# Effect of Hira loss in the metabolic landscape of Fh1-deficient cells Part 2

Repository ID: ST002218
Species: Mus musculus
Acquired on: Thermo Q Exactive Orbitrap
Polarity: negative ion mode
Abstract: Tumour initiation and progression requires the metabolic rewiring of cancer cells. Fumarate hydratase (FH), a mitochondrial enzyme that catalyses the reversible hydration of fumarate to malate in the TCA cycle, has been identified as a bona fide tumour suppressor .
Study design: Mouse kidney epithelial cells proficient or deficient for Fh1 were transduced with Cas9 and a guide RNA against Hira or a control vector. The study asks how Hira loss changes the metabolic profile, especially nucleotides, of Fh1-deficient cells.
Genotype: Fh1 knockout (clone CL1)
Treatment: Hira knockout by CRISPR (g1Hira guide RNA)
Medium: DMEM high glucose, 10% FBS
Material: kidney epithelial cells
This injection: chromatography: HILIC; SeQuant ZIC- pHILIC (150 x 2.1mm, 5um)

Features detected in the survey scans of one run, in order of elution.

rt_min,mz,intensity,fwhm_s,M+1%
10.74,98.025,9.4e5,22,-
10.74,328.059,7.5e5,26,-
10.74,404.054,5.7e5,22,-
10.74,72.009,5.6e5,10,-
10.74,293.176,5.3e5,25,21
10.74,277.050,4.6e5,15,-
10.74,315.123,3.2e5,5,-
10.74,324.095,3.2e5,10,-
10.74,431.092,2.0e5,14,-
10.74,102.020,1.9e5,26,-
10.74,242.104,1.9e5,24,-
10.74,550.112,1.6e5,12,-
10.76,217.064,6.5e5,6,-
10.76,96.009,5.5e5,40,-
10.76,517.165,4.2e5,25,30
10.76,209.078,2.6e5,7,-
10.76,185.082,2.5e5,93,-
10.76,801.834,1.7e5,9,86
10.76,153.036,1.6e5,7,-
10.76,217.083,1.4e5,7,-
10.76,137.001,1.1e5,22,-
10.78,306.024,8.4e5,11,-
10.78,304.061,6.2e5,21,-
10.78,306.124,4.8e5,7,-
10.78,388.001,3.6e5,15,-
10.78,321.088,3.4e5,15,-
10.78,636.146,2.0e5,21,-
10.78,104.025,1.4e5,4,-
10.78,104.045,1.1e5,7,-
10.78,104.047,1.0e5,5,-
10.80,305.045,9.5e5,30,-
10.80,386.004,4.4e5,15,-
10.80,406.002,3.4e5,10,-
10.80,767.145,2.2e5,7,-
10.80,78.959,2.0e5,9,-
10.80,824.249,2.0e5,12,36
10.80,338.066,1.6e5,5,-
10.80,223.028,1.5e5,21,-
10.80,143.045,1.4e5,6,-
10.82,76.521,1.0e6,15,-
10.82,288.067,6.2e5,15,-
10.82,343.995,4.2e5,19,-
10.82,245.078,2.6e5,14,-
10.82,160.007,2.0e5,10,-
10.82,179.046,1.6e5,16,-
10.82,305.640,1.5e5,9,-
10.82,306.517,1.1e5,15,-
10.84,218.067,1.2e6,12,10
10.84,254.079,3.3e5,15,-
10.84,143.046,2.1e5,11,-
10.84,260.089,1.6e5,11,-
10.84,210.089,1.5e5,7,-
10.84,254.060,1.5e5,12,-
10.84,73.570,1.2e5,10,-
10.86,306.135,6.1e5,16,-
10.86,262.087,2.7e5,10,-
10.86,228.099,2.5e5,14,-
10.86,177.034,2.4e5,15,-
10.86,153.533,2.0e5,10,-
10.86,87.055,1.1e5,12,-
10.88,135.541,2.8e5,7,-
10.88,129.541,2.1e5,11,-
10.90,84.009,7.0e5,162,-
10.90,306.014,4.2e5,9,-
10.90,121.041,3.9e5,53,-
10.90,306.218,1.8e5,7,-
10.90,100.041,1.8e5,58,-
10.90,153.067,1.4e5,9,-
10.90,185.057,1.3e5,11,-
10.93,809.157,4.6e5,11,30
10.93,225.099,2.9e5,14,-
10.93,429.105,2.0e5,7,-
10.95,153.036,4.4e5,6,-
10.95,361.102,3.2e5,7,-
10.95,146.035,3.1e5,6,-
10.95,146.067,3.0e5,9,-
10.95,828.218,2.2e5,9,-
10.95,146.093,1.6e5,11,-
10.95,850.200,1.5e5,11,-
10.95,877.159,1.4e5,9,-
10.95,199.134,1.2e5,54,-
10.95,637.142,1.2e5,6,-
10.95,732.222,1.2e5,6,-
10.95,471.106,1.2e5,10,-
10.95,123.009,1.1e5,10,-
10.97,275.089,9.9e5,10,-
10.97,418.070,9.1e5,17,22
10.97,295.094,4.8e5,14,23
10.97,357.134,3.0e5,11,-
10.97,543.116,2.8e5,11,-
10.97,257.078,2.3e5,17,-
10.97,141.092,2.0e5,106,-
10.97,383.085,1.7e5,6,-
10.97,234.158,1.5e5,50,-
10.97,93.019,1.2e5,10,-
10.97,460.026,1.1e5,12,-
10.99,110.985,1.3e6,15,-
10.99,635.144,7.8e5,22,-
10.99,147.043,5.6e5,11,-
10.99,258.039,3.9e5,10,-
10.99,306.127,3.3e5,5,-
10.99,335.076,2.6e5,10,-
10.99,188.963,2.1e5,10,-
10.99,425.137,1.1e5,7,-
10.99,309.040,9.9e4,7,-
11.01,168.028,5.2e5,12,-
11.01,80.965,5.1e5,153,-
11.01,315.081,5.0e5,9,-
11.01,293.100,3.2e5,10,-
11.01,260.024,3.2e5,9,-
11.01,123.902,3.1e5,47,-
11.01,245.971,1.3e5,7,-
11.01,329.062,1.2e5,15,-
11.03,188.056,6.5e5,11,-
11.03,475.113,2.5e5,11,-
11.03,538.147,2.2e5,7,20
11.03,267.073,2.2e5,7,-
11.03,556.165,2.0e5,6,-
11.03,244.023,1.2e5,5,-
11.03,185.118,1.1e5,46,-
11.03,343.125,1.1e5,9,-
11.05,138.020,8.4e5,175,-
11.05,307.115,5.3e5,10,-
11.05,187.072,1.9e5,9,-
11.05,122.025,1.3e5,10,-
11.05,125.900,1.2e5,6,-
11.07,796.228,5.5e5,9,31
11.07,146.025,2.4e5,65,-
11.07,704.200,1.2e5,5,-
11.07,306.033,1.2e5,9,-
11.07,107.050,1.2e5,17,-
11.07,658.178,1.0e5,5,-
11.09,73.030,6.8e5,27,-
11.09,329.112,6.7e5,11,13
11.09,95.962,2.6e5,5,-
11.09,144.111,2.5e5,90,-
11.09,511.124,1.3e5,6,-
11.09,671.229,1.1e5,11,-
11.09,397.115,1.1e5,10,-
11.09,204.051,1.0e5,6,-
11.09,568.157,1.0e5,6,-
11.11,144.067,1.4e5,45,-
11.11,819.262,1.3e5,5,-
11.11,219.186,1.2e5,37,-
11.11,173.082,1.1e5,5,-
11.11,191.129,1.0e5,50,-
11.13,174.088,8.5e5,9,-
11.13,131.083,6.2e5,10,-
11.13,262.070,1.4e5,10,-
11.15,672.210,3.5e5,19,22
11.15,344.006,1.5e5,11,-
11.17,95.962,1.0e6,5,5
11.17,243.062,3.8e5,12,-
11.17,304.115,2.5e5,12,-
11.17,93.001,1.9e5,77,-
11.17,357.155,1.3e5,6,-
11.17,153.015,1.1e5,17,-
11.19,225.065,1.6e5,14,-
11.19,695.245,1.5e5,9,-
11.19,130.095,1.3e5,47,-
11.21,365.125,9.1e5,11,14
11.21,154.027,5.6e5,14,-
11.21,731.258,5.3e5,10,28
11.21,200.069,4.4e5,14,-
11.21,855.277,2.6e5,15,41
11.21,138.980,2.4e5,10,-
11.21,229.059,2.2e5,15,-
11.21,98.974,2.2e5,7,-
11.21,132.023,1.8e5,9,-
11.21,220.033,1.7e5,14,-
11.21,383.052,1.4e5,16,-
11.21,610.192,1.4e5,9,-
11.21,337.094,1.4e5,10,-
11.21,245.056,1.3e5,14,-
11.21,793.260,1.2e5,14,-
11.21,411.131,1.0e5,5,-
11.21,125.900,1.0e5,22,-
11.24,226.049,8.1e5,14,5
11.24,242.080,6.5e5,15,-
11.24,218.035,6.1e5,14,-
11.24,349.121,2.5e5,21,-
11.24,166.027,2.0e5,12,-
11.24,449.108,1.9e5,21,-
11.24,890.310,1.8e5,16,38
11.24,864.297,1.1e5,6,-
11.24,445.092,1.1e5,7,-
11.24,576.213,1.0e5,17,-
11.24,187.098,1.0e5,5,-
11.26,115.004,7.1e5,11,-
11.26,524.175,7.0e5,20,25
11.26,114.020,4.8e5,15,-
11.26,160.061,3.9e5,11,-
11.26,707.242,3.7e5,19,-
11.26,315.096,3.1e5,9,-
11.26,164.011,1.8e5,10,-
11.26,133.027,1.5e5,10,-
11.26,133.087,1.3e5,44,-
11.28,101.024,7.8e5,7,-
11.28,329.031,5.3e5,10,12
11.28,382.551,5.2e5,16,-
11.28,423.031,3.3e5,17,-
11.28,159.066,1.9e5,36,-
11.28,681.230,1.7e5,10,-
11.28,96.973,1.4e5,9,-
11.28,313.053,1.0e5,7,-
11.30,291.084,1.1e6,12,13
11.30,766.109,3.5e5,16,27
11.30,180.952,1.1e5,32,-
11.32,456.105,2.2e5,10,-
11.32,272.054,1.9e5,11,-
11.32,86.025,1.8e5,60,-
11.32,209.013,1.8e5,9,-
11.32,708.246,1.1e5,14,-
11.32,657.214,9.9e4,9,-
11.34,98.025,9.2e5,6,-
11.34,84.009,6.2e5,6,-
11.34,143.035,4.5e5,27,-
11.36,474.147,9.3e5,11,20
11.36,174.041,8.9e5,10,8
11.36,115.040,5.6e5,136,-
11.36,97.030,2.2e5,26,-
11.36,119.035,1.9e5,51,-
11.36,71.014,1.9e5,22,-
11.36,213.017,1.8e5,11,-
11.38,343.091,4.9e5,9,10
11.38,580.122,3.5e5,9,20
11.38,196.073,2.4e5,10,-
11.38,159.030,1.3e5,15,-
11.38,468.130,1.0e5,14,-
11.40,243.099,1.1e6,11,15
11.40,615.155,4.3e5,7,17
11.40,221.067,1.9e5,24,-
11.40,83.014,1.0e5,31,-
11.40,180.060,1.0e5,25,-
11.42,404.105,3.0e5,14,15
11.42,283.105,2.1e5,15,-
11.42,377.086,1.7e5,20,-
11.42,683.226,1.7e5,11,-
11.42,334.126,1.6e5,10,-
11.44,243.049,2.0e5,14,-
11.44,831.261,1.6e5,16,53
11.44,387.115,1.1e5,17,-
11.44,796.228,1.0e5,18,43
11.46,217.083,9.0e5,10,10
11.46,74.025,5.1e5,13,-
11.46,439.087,1.2e5,13,-
11.48,247.094,8.6e5,11,11
11.51,382.101,9.2e5,9,14
11.51,532.135,6.2e5,10,18
11.51,80.965,3.8e5,26,-
11.51,173.009,3.0e5,13,-
11.51,511.125,1.5e5,13,-
11.51,397.131,1.1e5,15,-
11.53,98.025,9.0e5,34,5
11.53,148.044,1.7e5,21,-
11.53,111.009,1.5e5,35,-
11.53,283.098,1.2e5,11,-
11.53,635.143,1.0e5,16,-
11.55,170.997,3.3e5,16,-
11.55,269.089,3.0e5,20,-
11.55,100.986,2.3e5,49,-
11.57,363.099,3.9e5,16,17
11.57,146.028,2.8e5,15,-
11.57,192.014,1.6e5,15,-
11.57,84.046,1.1e5,14,-
11.59,381.044,3.0e5,6,-
11.59,354.073,2.7e5,10,-
11.59,513.123,2.6e5,14,-
11.59,224.023,2.3e5,14,-
11.59,243.028,1.8e5,10,-
11.59,156.030,1.2e5,15,-
11.61,87.009,7.8e5,51,-
11.61,452.118,1.4e5,9,-
11.63,343.020,1.1e6,7,10
11.63,487.101,4.8e5,10,18
11.63,291.084,4.6e5,7,-
11.63,280.104,3.1e5,15,13
11.63,192.988,2.1e5,10,-
11.63,446.119,1.4e5,7,-
11.63,349.027,1.2e5,10,-
11.63,661.158,1.0e5,9,-
11.63,347.039,9.8e4,5,-
11.65,352.997,9.4e5,10,10
11.65,356.993,3.2e5,10,-
11.65,500.073,1.5e5,9,-
11.67,87.009,1.1e6,5,-
11.67,103.999,4.8e5,108,-
11.67,99.009,3.7e5,4,-
11.67,157.014,1.5e5,9,-
11.67,175.995,1.3e5,9,-
11.69,166.015,5.8e5,9,-
11.69,370.082,4.4e5,10,-
11.69,122.025,4.1e5,9,-
11.69,113.025,2.7e5,51,-
11.69,373.052,1.7e5,6,-
11.69,630.113,1.1e5,10,-
11.69,331.072,1.0e5,10,-
11.71,248.984,6.8e5,7,-
11.71,362.123,3.4e5,10,-
11.71,181.072,1.8e5,55,-
11.71,164.035,1.8e5,50,-
11.71,517.165,1.6e5,9,-
11.71,212.963,1.5e5,7,-
11.71,78.919,1.2e5,16,-
11.71,349.108,1.2e5,7,-
11.71,241.031,1.1e5,9,-
11.71,219.036,1.1e5,10,-
11.71,310.130,1.0e5,7,-
11.71,244.119,9.8e4,10,-
11.73,124.007,1.0e6,10,-
11.73,249.055,9.1e5,9,-
11.73,154.062,8.7e5,7,-
11.73,308.082,7.8e5,10,-
11.73,169.098,7.0e5,12,7
11.73,283.030,6.5e5,7,-
11.73,258.982,6.1e5,11,-
11.73,417.189,5.9e5,9,25
11.73,325.126,5.1e5,9,-
11.73,242.052,5.0e5,7,-
11.73,272.089,4.6e5,11,-
11.73,253.050,4.5e5,9,-
11.73,284.099,4.4e5,6,-
11.73,306.091,4.0e5,9,-
11.73,188.093,3.2e5,7,-
11.73,309.076,3.0e5,9,-
11.73,239.017,3.0e5,6,-
11.73,304.061,2.8e5,31,-
11.73,139.007,2.3e5,19,-
11.73,214.049,2.2e5,7,-
11.73,360.142,2.1e5,7,-
11.73,80.917,2.0e5,7,-
11.73,374.157,1.8e5,6,-
11.73,110.025,1.5e5,32,-
11.73,113.036,1.4e5,40,-
11.73,242.104,1.4e5,10,-
11.73,308.058,1.3e5,10,-
11.73,88.988,1.1e5,10,-
11.73,525.219,1.1e5,5,-
11.73,350.041,1.1e5,10,-
11.73,219.049,1.1e5,9,-
11.73,304.116,1.0e5,6,-
11.73,293.087,1.0e5,7,-
11.75,87.045,1.3e6,9,-
11.75,94.981,1.2e6,19,-
11.75,229.012,1.1e6,10,-
11.75,201.038,8.8e5,11,-
11.75,349.162,7.9e5,7,16
11.75,88.040,7.5e5,24,-
11.75,409.177,6.2e5,6,18
11.75,260.980,6.2e5,11,-
11.75,547.169,5.9e5,7,30
11.75,116.929,4.7e5,9,-
11.75,278.981,4.2e5,11,-
11.75,306.062,4.0e5,7,-
11.75,263.039,4.0e5,9,-
11.75,390.145,3.5e5,10,-
11.75,246.017,2.9e5,9,-
11.75,177.040,2.4e5,7,-
11.75,298.115,2.2e5,7,-
11.75,117.013,2.1e5,14,-
11.75,245.034,2.1e5,6,-
11.75,242.566,2.1e5,6,-
11.75,117.032,2.1e5,5,-
11.75,273.157,2.0e5,6,-
11.75,468.130,1.8e5,7,-
11.75,306.100,1.8e5,7,-
11.75,211.002,1.7e5,6,-
11.75,542.186,1.7e5,6,-
11.75,117.056,1.7e5,6,-
11.75,334.126,1.6e5,5,-
11.75,76.521,1.6e5,9,-
11.75,116.985,1.5e5,6,-
11.75,290.100,1.5e5,11,-
11.75,205.052,1.4e5,7,-
11.75,306.048,1.4e5,12,-
11.75,204.051,1.4e5,6,-
11.75,117.035,1.4e5,9,-
11.75,282.033,1.2e5,6,-
11.75,223.046,1.2e5,4,-
11.78,346.056,8.4e5,20,17
11.78,239.077,8.0e5,10,15
11.78,225.062,6.9e5,9,-
11.78,332.599,5.8e5,6,-
11.78,125.024,5.0e5,10,-
11.78,141.019,4.1e5,9,-
11.78,171.041,3.7e5,11,-
11.78,159.030,3.5e5,7,-
11.78,232.130,2.5e5,7,-
11.78,381.102,2.2e5,11,-
11.78,260.136,2.1e5,6,-
11.78,333.060,1.8e5,12,-
11.78,722.250,1.8e5,6,-
11.78,245.028,1.6e5,10,-
11.78,206.067,1.5e5,6,-
11.78,317.110,1.4e5,6,-
11.78,247.049,1.4e5,6,-
11.78,337.056,1.1e5,6,-
11.80,300.049,1.1e6,10,15
11.80,129.019,9.2e5,10,-
11.80,112.052,4.8e5,47,-
